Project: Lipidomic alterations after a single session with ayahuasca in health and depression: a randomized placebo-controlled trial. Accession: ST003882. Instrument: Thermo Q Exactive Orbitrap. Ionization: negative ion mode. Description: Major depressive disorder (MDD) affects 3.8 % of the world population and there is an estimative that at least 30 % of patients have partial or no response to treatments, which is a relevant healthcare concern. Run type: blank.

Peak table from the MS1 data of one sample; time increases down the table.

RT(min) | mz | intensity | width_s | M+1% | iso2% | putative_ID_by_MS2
0.13 | 133.0142 | 6.8e5 | 10 | - | - | Malic acid, C4H6O5 [M-H]-
0.13 | 147.0299 | 6.2e5 | 16 | - | - | C5H7O5-
0.13 | 252.9148 | 5.9e5 | 6 | - | - |
0.14 | 348.9025 | 9.7e5 | 9 | - | - |
0.14 | 426.8793 | 4.6e5 | 8 | - | - |
0.17 | 124.9914 | 5.4e6 | 9 | - | - |
0.21 | 141.0169 | 3.0e6 | 4 | - | - |
0.30 | 347.8782 | 4.0e5 | 20 | - | - |
0.31 | 424.8561 | 6.0e5 | 20 | - | - |
0.31 | 414.8708 | 5.1e5 | 20 | 22 | - |
0.35 | 141.0169 | 6.4e6 | 8 | - | - |
0.36 | 348.8755 | 8.4e5 | 23 | - | - |
0.38 | 235.9535 | 2.8e6 | 22 | - | - |
0.38 | 412.8739 | 1.0e6 | 20 | 19 | - |
0.39 | 550.7691 | 4.2e5 | 22 | 45 | - |
0.42 | 295.9202 | 5.4e5 | 18 | - | - |
0.44 | 434.8611 | 4.7e5 | 33 | 34 | 22 |
0.46 | 313.9309 | 7.0e6 | 18 | - | - |
0.46 | 391.9082 | 2.6e6 | 17 | 26 | - |
0.46 | 314.9282 | 1.3e6 | 188 | 10 | - |
0.46 | 315.9273 | 8.3e5 | 19 | - | - |
0.46 | 469.8853 | 8.1e5 | 14 | 24 | - |
0.51 | 373.8976 | 5.8e5 | 17 | - | - |
0.51 | 393.9040 | 4.0e5 | 15 | - | - |
0.54 | 355.9778 | 7.3e5 | 23 | - | - |
0.59 | 380.0325 | 5.9e5 | 22 | 25 | 15 |
0.60 | 278.0005 | 3.9e5 | 34 | - | - |
0.74 | 196.9957 | 6.0e5 | 3 | - | - |
0.74 | 171.9810 | 4.1e5 | 4 | - | - |
0.75 | 279.9178 | 1.8e8 | 5 | 2 | 9 |
0.75 | 139.0071 | 4.8e6 | 4 | 3 | 5 | C3H7O4S-
0.75 | 582.8249 | 3.2e6 | 4 | 8 | 17 |
0.75 | 223.9846 | 2.9e6 | 4 | - | - |
0.75 | 146.9598 | 1.0e6 | 4 | - | - |
0.75 | 178.9631 | 7.7e5 | 5 | - | - |
0.76 | 200.9451 | 1.6e6 | 5 | - | - |
0.77 | 282.9482 | 6.6e5 | 5 | - | - |
0.77 | 141.0226 | 4.7e5 | 64 | - | - |
0.79 | 141.0110 | 4.3e5 | 10 | - | - |
0.82 | 245.1393 | 7.7e5 | 5 | 13 | - |
0.83 | 531.3287 | 7.0e5 | 5 | 30 | - |
0.83 | 387.0261 | 5.6e5 | 31 | - | - |
0.85 | 414.8870 | 4.1e5 | 127 | - | - |
0.87 | 242.1762 | 4.2e5 | 5 | - | - |
0.88 | 293.1759 | 3.1e6 | 4 | 17 | - |
0.88 | 305.0233 | 2.0e6 | 38 | 9 | - |
0.88 | 141.0531 | 4.9e5 | 49 | - | - |
0.90 | 141.0112 | 4.2e5 | 24 | - | - |
0.93 | 336.9640 | 4.6e5 | 61 | 15 | - |
1.03 | 435.2023 | 1.4e7 | 5 | 24 | 4 | C23H31O8-
1.03 | 411.1578 | 2.9e6 | 5 | 22 | 29 |
1.03 | 421.1868 | 5.4e5 | 5 | 21 | - |
1.04 | 438.1768 | 2.2e6 | 5 | 23 | 4 |
1.07 | 311.1686 | 1.1e6 | 10 | 19 | - |
1.07 | 453.1686 | 8.1e5 | 6 | 24 | 30 |
1.08 | 477.2130 | 6.1e6 | 5 | 28 | 6 |
1.08 | 480.1873 | 4.3e5 | 6 | 33 | - |
1.12 | 793.3809 | 6.9e5 | 5 | 41 | 13 |
1.14 | 519.2233 | 6.1e5 | 6 | 36 | - |
1.20 | 325.1842 | 1.3e6 | 8 | 17 | - | C18H29O3S-
1.24 | 445.1868 | 3.9e5 | 5 | 28 | - |
1.25 | 719.3439 | 7.5e5 | 5 | 50 | 17 |
1.25 | 722.3185 | 4.5e5 | 5 | 34 | - |
1.30 | 141.0113 | 3.9e5 | 17 | - | - |
1.36 | 156.9907 | 4.8e6 | 21 | - | - |
1.36 | 339.1998 | 6.7e5 | 10 | 21 | 11 |
1.40 | 473.2180 | 7.0e5 | 5 | 35 | - |
1.50 | 573.3393 | 1.3e6 | 5 | 29 | 7 |
1.54 | 421.1552 | 1.8e6 | 5 | 19 | 28 |
1.55 | 448.1742 | 3.1e6 | 5 | 20 | 4 |
1.55 | 445.1996 | 2.1e6 | 5 | 23 | 5 |
1.55 | 469.1399 | 3.9e5 | 5 | 21 | 26 |
1.90 | 141.0169 | 7.0e7 | 150 | 4 | 1 |
1.90 | 146.9659 | 2.2e7 | 285 | 0 | - |
1.90 | 387.0261 | 7.3e5 | 5 | 8 | - |
1.90 | 396.9306 | 5.8e5 | 92 | 21 | 10 |
1.91 | 223.0199 | 3.4e6 | 8 | 7 | - |
1.91 | 305.0232 | 2.4e6 | 6 | 9 | - |
1.91 | 254.9611 | 2.1e6 | 142 | - | - |
1.91 | 119.9470 | 1.2e6 | 173 | - | - |
1.92 | 121.9441 | 4.1e5 | 167 | - | - |
2.65 | 311.9015 | 4.2e5 | 88 | - | - |
2.68 | 374.8944 | 7.4e5 | 181 | - | - |
3.02 | 370.8686 | 7.7e5 | 164 | - | - |
3.15 | 301.1660 | 4.5e6 | 6 | 13 | 6 |
3.15 | 361.1872 | 4.3e6 | 6 | 22 | 5 |
3.33 | 456.9953 | 8.5e5 | 42 | - | - |
3.37 | 374.9920 | 2.9e6 | 40 | - | - |
3.37 | 313.9309 | 2.5e6 | 193 | - | - |
3.37 | 220.9958 | 1.5e6 | 86 | - | - |
3.38 | 394.9812 | 4.4e5 | 15 | - | - |
3.38 | 217.0139 | 4.4e5 | 34 | - | - |
3.39 | 288.9090 | 9.2e5 | 182 | - | - |
3.41 | 359.0146 | 2.2e6 | 19 | 20 | - |
3.41 | 283.0286 | 2.2e6 | 29 | - | - |
3.41 | 238.9894 | 6.8e5 | 25 | - | - |
3.41 | 216.9919 | 4.8e5 | 31 | - | - |
3.42 | 201.0255 | 2.5e7 | 27 | 10 | 14 |
3.42 | 270.9261 | 6.9e5 | 61 | - | - |
3.43 | 236.9921 | 4.3e6 | 26 | - | - |
3.43 | 237.9923 | 6.8e5 | 24 | - | - |
3.43 | 255.9486 | 4.4e5 | 24 | - | - |
3.43 | 256.9459 | 4.0e5 | 29 | - | - |
3.44 | 254.9486 | 2.0e6 | 32 | - | - |
3.44 | 218.9991 | 5.2e5 | 43 | - | - |
3.44 | 346.8785 | 4.3e5 | 178 | - | - |
3.47 | 286.9120 | 2.0e6 | 207 | - | - |
3.48 | 219.0069 | 8.4e5 | 62 | - | - |
3.49 | 187.0098 | 1.0e6 | 26 | - | - |
3.55 | 364.8890 | 6.4e5 | 172 | - | - |
3.69 | 167.9317 | 3.6e6 | 288 | - | - |
3.69 | 169.9288 | 1.1e6 | 289 | - | - |
3.72 | 391.9081 | 9.4e5 | 164 | - | - |
3.80 | 361.2595 | 1.4e6 | 6 | 23 | - | C19H37O6-
3.83 | 209.9690 | 5.2e5 | 291 | - | - |
3.88 | 235.9535 | 1.1e6 | 208 | - | - |
5.22 | 389.2909 | 4.7e6 | 6 | 22 | 3 |
5.22 | 695.3118 | 5.3e5 | 6 | 36 | - |
5.30 | 389.3088 | 1.9e6 | 66 | - | - |
5.42 | 112.9856 | 1.2e6 | 19 | - | - |
5.42 | 540.3213 | 5.3e5 | 8 | - | - |
5.43 | 441.2629 | 8.5e6 | 7 | 27 | 37 |
5.43 | 353.0137 | 8.6e5 | 7 | 17 | - |
5.44 | 389.2910 | 1.5e8 | 6 | 23 | 3 |
5.44 | 365.2463 | 1.4e7 | 5 | 21 | 30 |
5.44 | 375.2752 | 3.2e6 | 6 | 28 | 2 |
5.46 | 380.0326 | 5.2e5 | 8 | 25 | - |
5.48 | 519.2788 | 7.8e5 | 8 | 37 | 10 |
5.93 | 391.9081 | 4.9e5 | 117 | - | - |
6.39 | 313.9309 | 1.5e6 | 152 | - | - |
6.79 | 167.9317 | 3.2e6 | 116 | - | - |
6.94 | 146.9659 | 1.8e7 | 160 | - | - |
6.99 | 169.9287 | 1.0e6 | 116 | - | - |
7.00 | 209.9690 | 4.5e5 | 119 | - | - |
7.10 | 417.3221 | 3.0e6 | 7 | 23 | 3 | C23H45O6-
7.44 | 112.9856 | 1.1e6 | 117 | - | - |
7.46 | 353.0137 | 4.4e5 | 9 | 23 | 57 |
7.47 | 393.2778 | 9.7e6 | 6 | 25 | 32 |
7.47 | 403.3065 | 2.5e6 | 7 | 21 | 4 |
7.47 | 519.2789 | 9.7e5 | 7 | 29 | - |
7.47 | 420.2969 | 4.3e5 | 7 | 25 | - |
7.47 | 380.0325 | 4.0e5 | 8 | 24 | - |
7.48 | 417.3222 | 9.5e7 | 7 | 25 | 4 |
7.48 | 540.3212 | 5.4e5 | 8 | 46 | - |
7.51 | 441.2629 | 1.0e7 | 7 | 27 | 39 |
7.51 | 591.2796 | 6.3e5 | 5 | 34 | 44 |
7.51 | 618.2988 | 5.7e5 | 7 | 39 | - |
8.05 | 547.2612 | 7.6e5 | 53 | - | - |
8.10 | 112.9856 | 1.8e6 | 13 | - | - |
8.13 | 465.2798 | 5.1e5 | 10 | - | - |
8.15 | 684.5973 | 4.3e5 | 18 | - | - |
8.17 | 546.2589 | 2.0e6 | 56 | - | - |
8.18 | 520.2411 | 5.0e5 | 82 | - | - |
8.25 | 469.2838 | 1.1e7 | 81 | - | - |
8.25 | 519.2398 | 1.3e6 | 86 | - | - |
8.25 | 761.5813 | 8.7e5 | 29 | 47 | - |
8.25 | 842.5917 | 4.0e5 | 39 | - | - |
8.29 | 521.2372 | 6.8e5 | 73 | - | - |
8.33 | 490.2508 | 6.3e5 | 51 | - | - |
8.35 | 491.2435 | 7.9e5 | 74 | - | - |
8.35 | 471.2813 | 7.3e5 | 54 | - | - |
8.39 | 468.2817 | 4.0e7 | 81 | - | - |
8.39 | 124.9914 | 1.7e6 | 40 | - | - |
8.39 | 311.2955 | 4.2e5 | 45 | - | - |
8.40 | 489.2473 | 2.1e6 | 75 | - | - |
8.40 | 279.2330 | 6.0e5 | 42 | - | - |
8.40 | 465.0410 | 4.3e5 | 23 | - | - |
8.42 | 470.2797 | 2.3e6 | 78 | - | - |
8.45 | 519.2790 | 3.9e6 | 72 | - | - |
8.45 | 479.2240 | 9.2e5 | 6 | 38 | 43 |
8.45 | 503.2132 | 6.0e5 | 6 | 37 | - |
8.45 | 506.2429 | 5.8e5 | 7 | 39 | - |
8.45 | 662.5284 | 4.6e5 | 44 | - | - |
8.45 | 465.5749 | 4.3e5 | 9 | 40 | - |
8.46 | 443.2472 | 4.4e6 | 6 | 34 | 10 |
8.50 | 437.2765 | 5.0e5 | 46 | - | - |
8.52 | 137.0275 | 4.0e5 | 16 | - | - |
8.55 | 442.2655 | 6.5e6 | 72 | - | - |
8.55 | 520.2819 | 1.3e6 | 63 | - | - |
8.57 | 459.3280 | 5.7e5 | 25 | - | - |
8.59 | 683.5943 | 9.1e5 | 51 | - | - |
8.60 | 389.3093 | 9.7e6 | 62 | 25 | - |
8.62 | 496.3127 | 7.7e5 | 118 | - | - |
8.62 | 281.2486 | 6.7e5 | 52 | - | - |
8.62 | 407.2826 | 6.0e5 | 52 | - | - |
8.63 | 365.2663 | 5.9e5 | 56 | 23 | - |
8.66 | 445.3535 | 2.5e6 | 5 | 32 | - |
8.68 | 543.2294 | 6.7e5 | 38 | - | - |
8.68 | 686.5686 | 4.4e5 | 27 | 47 | - |
8.70 | 509.3533 | 4.7e5 | 26 | - | - |
8.70 | 465.5763 | 4.2e5 | 11 | - | - |
8.72 | 531.2850 | 4.5e5 | 62 | - | - |
8.75 | 468.3082 | 4.3e6 | 68 | 14 | - |
8.75 | 661.5257 | 8.1e5 | 46 | - | - |
8.75 | 547.3129 | 7.7e5 | 55 | 35 | - |
8.76 | 396.3478 | 6.0e5 | 5 | - | - |
8.78 | 375.2936 | 4.5e5 | 41 | - | - |
8.80 | 539.3250 | 6.5e5 | 68 | - | - |
8.81 | 445.2577 | 5.1e5 | 45 | 37 | - |
8.86 | 137.0274 | 4.0e5 | 14 | - | - |
8.88 | 465.3611 | 4.2e5 | 51 | - | - |
8.90 | 143.9914 | 4.0e5 | 13 | - | - |
8.93 | 639.2641 | 5.7e5 | 36 | - | - |
8.95 | 465.2630 | 5.6e5 | 60 | - | - |
8.95 | 697.3268 | 4.2e5 | 38 | - | - |
8.96 | 594.2788 | 8.3e5 | 63 | - | - |
8.97 | 452.2949 | 4.7e6 | 67 | - | - |
8.97 | 453.2882 | 1.1e6 | 65 | - | - |
8.97 | 690.5607 | 6.3e5 | 47 | - | - |
8.97 | 602.3101 | 4.6e5 | 34 | - | - |
8.99 | 465.0414 | 5.0e5 | 7 | - | - |
9.00 | 443.2598 | 9.4e6 | 72 | - | - |
9.00 | 555.3029 | 2.4e6 | 97 | 43 | 21 |
9.00 | 466.2749 | 5.9e5 | 64 | - | - |
9.02 | 465.3074 | 2.6e8 | 69 | 34 | 6 |
9.02 | 441.2631 | 2.4e7 | 74 | - | - |
9.02 | 615.3240 | 9.7e6 | 95 | 46 | 22 |
9.02 | 405.2861 | 6.9e6 | 69 | - | - |
9.02 | 493.3385 | 5.0e6 | 101 | 34 | 8 |
9.02 | 591.2798 | 4.1e6 | 74 | 42 | 53 |
9.02 | 618.2988 | 3.4e6 | 106 | 42 | - |
9.02 | 689.5580 | 1.3e6 | 51 | - | - |
9.02 | 669.2959 | 1.2e6 | 44 | 59 | - |
9.02 | 479.3224 | 1.1e6 | 85 | 36 | - |
9.02 | 603.2509 | 7.7e5 | 34 | - | - |
9.02 | 853.5892 | 7.1e5 | 18 | 52 | - |
9.03 | 451.2920 | 1.6e7 | 69 | - | - |
9.03 | 543.2847 | 2.4e6 | 64 | 37 | - |
9.03 | 483.2636 | 7.7e5 | 53 | 36 | - |
9.03 | 507.4778 | 6.1e5 | 22 | - | - |
9.03 | 509.3571 | 5.4e5 | 21 | - | - |
9.03 | 564.3439 | 5.0e5 | 6 | - | - |
9.04 | 444.2627 | 2.6e6 | 71 | - | - |
9.08 | 406.2890 | 1.9e6 | 68 | - | - |
9.08 | 137.0274 | 4.0e5 | 11 | - | - |
9.12 | 601.3086 | 8.4e5 | 86 | - | - |
9.15 | 618.3244 | 6.4e5 | 64 | - | - |
9.16 | 547.2961 | 4.2e5 | 28 | - | - |
9.17 | 620.2977 | 7.9e5 | 102 | - | - |
9.17 | 585.3312 | 5.3e5 | 49 | 47 | - |
9.17 | 339.3267 | 4.2e5 | 20 | - | - |
9.27 | 864.5761 | 9.8e5 | 24 | 57 | 21 | PC 38:6, C46H80NO8P [M+CH3COO]-
9.33 | 137.0274 | 3.9e5 | 11 | - | - |
9.47 | 216.9919 | 4.3e5 | 48 | - | - |
9.60 | 775.6132 | 4.3e5 | 3 | 47 | - |
9.66 | 217.0142 | 4.1e5 | 12 | - | - |
9.84 | 137.0275 | 5.0e5 | 25 | - | - |
9.98 | 670.5742 | 1.1e6 | 10 | 40 | - |
9.99 | 667.5998 | 2.6e6 | 15 | 46 | 11 |
10.01 | 643.5548 | 7.0e5 | 14 | 48 | - |
10.02 | 841.5798 | 1.0e6 | 26 | - | - |
10.05 | 549.5254 | 4.4e5 | 29 | - | - |
10.09 | 840.5763 | 2.3e6 | 21 | - | - |
10.09 | 585.3296 | 5.7e5 | 9 | 59 | - |
10.10 | 485.3063 | 5.2e5 | 30 | - | - |
10.13 | 510.3289 | 1.8e6 | 66 | - | - |
10.17 | 511.3308 | 5.8e5 | 59 | - | - |
10.18 | 507.3542 | 1.5e7 | 23 | 35 | - | C26H51O9-
10.18 | 483.3099 | 1.3e6 | 28 | - | - |
10.18 | 447.3335 | 4.4e5 | 12 | - | - |
10.22 | 484.3126 | 4.2e5 | 26 | - | - |
10.23 | 509.3540 | 1.0e6 | 26 | 28 | - |
10.23 | 537.3041 | 3.9e5 | 14 | - | - |
10.27 | 317.0369 | 1.4e6 | 154 | - | - |
10.28 | 367.3581 | 7.2e5 | 22 | 35 | - |
10.29 | 377.0581 | 6.5e5 | 145 | - | - |
10.36 | 155.9469 | 5.8e5 | 41 | - | - |
10.37 | 412.9505 | 4.0e5 | 13 | - | - |
10.39 | 997.8291 | 9.9e5 | 5 | 50 | - |
10.39 | 743.2951 | 4.8e5 | 17 | - | - |
10.40 | 314.9279 | 2.1e6 | 47 | - | - |
10.40 | 330.8927 | 6.8e5 | 23 | - | - |
10.40 | 544.2868 | 5.4e5 | 33 | - | - |
10.40 | 213.0257 | 4.4e5 | 30 | - | - |
10.41 | 127.0013 | 2.8e6 | 49 | - | - |
10.41 | 941.8059 | 6.8e5 | 6 | 48 | 51 |
10.41 | 803.2621 | 4.8e5 | 19 | 56 | - |
10.41 | 279.9178 | 4.1e5 | 6 | - | - |
10.42 | 965.8510 | 1.4e6 | 6 | 61 | 21 |
10.42 | 233.9242 | 1.1e6 | 36 | - | - |
10.42 | 293.8912 | 5.5e5 | 36 | - | - |
10.42 | 256.9460 | 3.9e5 | 44 | - | - |
10.43 | 434.8614 | 8.3e5 | 39 | - | - |
10.43 | 292.9461 | 7.1e5 | 39 | - | - |
10.43 | 968.8243 | 5.1e5 | 6 | - | - |
10.43 | 392.9053 | 4.8e5 | 36 | - | - |
10.45 | 210.9317 | 8.3e5 | 36 | - | - |
10.45 | 288.9091 | 5.7e5 | 35 | - | - |
10.45 | 336.9643 | 5.6e5 | 35 | - | - |
10.45 | 390.9140 | 5.6e5 | 41 | - | - |
10.45 | 137.0275 | 5.2e5 | 27 | - | - |
10.45 | 217.0136 | 4.9e5 | 7 | - | - |
10.45 | 603.2515 | 4.6e5 | 23 | - | - |
10.45 | 141.0225 | 4.2e5 | 29 | - | - |
10.45 | 768.3161 | 4.0e5 | 13 | 68 | - |
10.46 | 675.2914 | 7.9e5 | 23 | 40 | - |
10.46 | 765.2868 | 7.7e5 | 14 | - | - |
10.46 | 741.2979 | 7.2e5 | 18 | 74 | - |
10.46 | 370.8688 | 6.4e5 | 36 | - | - |
10.46 | 315.9274 | 5.9e5 | 30 | - | - |
10.46 | 490.8729 | 5.1e5 | 31 | - | - |
10.47 | 310.9022 | 2.1e6 | 40 | - | - |
10.47 | 468.3086 | 1.6e6 | 47 | - | - |
10.47 | 374.8945 | 1.5e6 | 43 | - | - |
10.47 | 270.9261 | 1.0e6 | 46 | - | - |
10.47 | 615.2707 | 7.2e5 | 24 | - | - |
10.47 | 234.9216 | 6.3e5 | 37 | - | - |
10.47 | 408.8699 | 5.0e5 | 35 | - | - |
10.47 | 494.8991 | 4.8e5 | 31 | - | - |
10.47 | 141.0225 | 4.2e5 | 16 | - | - |
10.47 | 643.3555 | 4.1e5 | 25 | - | - |
10.48 | 451.2919 | 7.6e6 | 41 | - | - |
10.48 | 254.9487 | 1.8e6 | 41 | - | - |
10.48 | 390.3125 | 1.6e6 | 63 | - | - |
10.48 | 591.5725 | 9.4e5 | 11 | 41 | - |
10.48 | 660.3461 | 8.4e5 | 13 | - | - |
10.48 | 547.3125 | 6.5e5 | 28 | - | - |
10.48 | 801.2642 | 6.2e5 | 17 | - | - |
10.48 | 537.3040 | 6.2e5 | 5 | - | - |
10.48 | 365.0319 | 4.7e5 | 35 | - | - |
10.49 | 405.2862 | 2.8e6 | 49 | - | - |
10.49 | 284.9906 | 1.3e6 | 47 | - | - |
10.49 | 286.9121 | 1.2e6 | 51 | - | - |
10.49 | 414.8869 | 9.9e5 | 44 | - | - |
10.49 | 366.9935 | 8.4e5 | 48 | - | - |
10.49 | 336.9098 | 7.5e5 | 48 | - | - |
10.49 | 465.2733 | 6.0e5 | 61 | - | - |
10.49 | 465.2799 | 5.1e5 | 39 | - | - |
10.49 | 598.3508 | 4.7e5 | 10 | - | - |
10.49 | 766.2877 | 4.4e5 | 17 | - | - |
10.52 | 477.3256 | 3.5e6 | 24 | 33 | - |
10.52 | 236.9923 | 2.9e6 | 58 | - | - |
10.52 | 292.8917 | 2.3e6 | 43 | - | - |
10.52 | 657.3713 | 2.0e6 | 19 | 52 | 22 |
10.52 | 232.9789 | 8.1e5 | 45 | - | - |
10.52 | 633.3268 | 6.9e5 | 18 | 55 | 62 |
10.52 | 687.3097 | 6.2e5 | 35 | 66 | - |
10.53 | 537.3470 | 1.2e8 | 26 | 40 | 12 |
10.53 | 540.3215 | 1.6e7 | 28 | 35 | 12 |
10.53 | 441.2631 | 1.6e7 | 49 | 27 | 36 |
10.53 | 513.3024 | 1.1e7 | 19 | 40 | 44 |
10.53 | 523.3312 | 9.3e6 | 27 | 36 | 13 |
10.53 | 591.3182 | 2.3e6 | 22 | 40 | 17 |
10.53 | 519.2402 | 1.3e6 | 33 | - | - |
10.53 | 474.8539 | 6.0e5 | 37 | - | - |
10.53 | 561.2873 | 5.8e5 | 21 | - | - |
10.53 | 521.2371 | 5.5e5 | 29 | - | - |
10.53 | 453.2889 | 4.9e5 | 33 | - | - |
10.53 | 663.6295 | 4.1e5 | 8 | - | - |
10.54 | 232.9246 | 5.9e6 | 46 | - | - |
10.54 | 202.9875 | 4.7e6 | 61 | 8 | - |
10.54 | 741.3353 | 1.0e6 | 20 | 59 | 34 |
10.54 | 597.3500 | 8.5e5 | 13 | - | - |
10.54 | 666.3182 | 7.6e5 | 21 | - | - |
10.54 | 174.9547 | 6.5e5 | 42 | - | - |
10.54 | 187.0099 | 5.6e5 | 52 | - | - |
10.54 | 216.9919 | 5.2e5 | 34 | - | - |
10.54 | 483.2635 | 5.0e5 | 34 | - | - |
10.54 | 428.9153 | 4.3e5 | 33 | - | - |
10.54 | 480.3254 | 4.3e5 | 21 | - | - |
10.54 | 418.9677 | 4.1e5 | 58 | - | - |
10.55 | 452.2949 | 2.2e6 | 38 | - | - |
10.55 | 519.2791 | 2.2e6 | 48 | - | - |
10.55 | 208.9347 | 2.0e6 | 44 | - | - |
10.55 | 543.2848 | 1.3e6 | 35 | - | - |
10.55 | 143.0211 | 7.0e5 | 68 | - | - |
10.55 | 543.2300 | 5.7e5 | 16 | - | - |
10.55 | 868.6070 | 5.2e5 | 28 | - | - |
10.55 | 535.3861 | 4.6e5 | 25 | 43 | 99 |
10.56 | 691.3393 | 1.6e6 | 20 | - | - |
10.56 | 412.8954 | 9.1e5 | 44 | - | - |
10.56 | 311.9017 | 5.0e5 | 27 | - | - |
10.58 | 154.9474 | 4.6e6 | 53 | - | - |
10.58 | 476.9843 | 6.4e5 | 38 | - | - |
10.58 | 218.9992 | 6.2e5 | 73 | - | - |
10.58 | 237.9927 | 4.8e5 | 39 | - | - |
10.59 | 173.9575 | 8.2e5 | 43 | - | - |
10.59 | 381.3739 | 5.8e5 | 21 | - | - |
10.59 | 394.9804 | 5.0e5 | 48 | - | - |
10.59 | 531.2847 | 4.0e5 | 21 | - | - |
10.59 | 711.3044 | 3.9e5 | 21 | 52 | - |
10.60 | 389.3094 | 5.2e6 | 120 | - | - |
10.60 | 444.2625 | 1.8e6 | 45 | - | - |
10.60 | 118.9695 | 8.2e5 | 83 | - | - |
10.60 | 683.5947 | 7.3e5 | 50 | - | - |
10.60 | 318.9954 | 6.9e5 | 45 | - | - |
10.60 | 673.3485 | 6.9e5 | 26 | 57 | - |
10.60 | 520.2817 | 6.9e5 | 50 | - | - |
10.60 | 360.9768 | 4.6e5 | 34 | - | - |
10.60 | 291.0077 | 4.5e5 | 31 | - | - |
10.60 | 689.5577 | 4.1e5 | 30 | - | - |
10.61 | 254.9611 | 1.8e6 | 47 | - | - |
10.62 | 229.0381 | 5.0e5 | 156 | - | - |
10.64 | 352.9485 | 5.3e5 | 46 | - | - |
10.65 | 566.3805 | 9.8e5 | 28 | 34 | - |
10.65 | 818.5924 | 8.9e5 | 33 | - | - |
10.65 | 276.9431 | 4.9e5 | 41 | - | - |
10.66 | 687.3640 | 8.5e6 | 24 | - | - |
10.66 | 374.9922 | 4.2e6 | 96 | 14 | - |
10.66 | 690.3381 | 2.9e6 | 25 | - | - |
